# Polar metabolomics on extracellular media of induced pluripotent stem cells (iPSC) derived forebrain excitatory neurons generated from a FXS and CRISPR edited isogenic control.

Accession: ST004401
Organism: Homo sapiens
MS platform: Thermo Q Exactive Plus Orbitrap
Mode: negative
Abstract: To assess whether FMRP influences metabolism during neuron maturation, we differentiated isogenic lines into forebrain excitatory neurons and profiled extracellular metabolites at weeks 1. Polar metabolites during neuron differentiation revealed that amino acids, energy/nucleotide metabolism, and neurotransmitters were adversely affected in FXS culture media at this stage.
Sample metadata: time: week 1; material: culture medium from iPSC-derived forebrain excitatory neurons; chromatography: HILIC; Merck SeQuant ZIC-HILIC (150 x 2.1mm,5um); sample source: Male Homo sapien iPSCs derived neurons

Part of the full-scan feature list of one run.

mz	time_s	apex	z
267.100	785	5.9e4	-
251.105	785	5.7e4	-
227.068	785	5.6e4	-
158.054	785	5.3e4	-
181.051	785	4.9e4	-
246.100	785	4.9e4	-
252.100	785	4.5e4	-
268.095	785	4.4e4	-
264.100	785	4.2e4	-
206.068	785	4.1e4	-
229.073	785	4.1e4	-
186.066	785	4.0e4	-
195.067	785	4.0e4	-
226.109	785	3.9e4	-
178.073	785	3.9e4	-
163.050	785	3.8e4	-
221.067	785	3.8e4	-
186.041	785	3.7e4	-
106.048	785	3.5e4	-
227.105	785	3.5e4	-
226.084	785	3.5e4	-
122.054	785	3.5e4	-
227.093	785	3.3e4	-
263.105	785	3.1e4	-
269.080	785	3.0e4	-
181.072	785	3.0e4	-
213.089	786	1.4e5	-
89.013	786	1.3e5	-
115.029	786	7.4e4	-
94.040	786	6.0e4	-
97.003	786	4.8e4	-
164.057	786	4.4e4	-
189.089	786	3.2e4	-
199.133	786	3.1e4	-
127.014	786	3.0e4	-
188.954	788	3.1e4	-
77.968	789	4.2e4	-
235.079	792	1.1e5	-
193.035	792	8.3e4	-
117.020	793	1.5e5	-
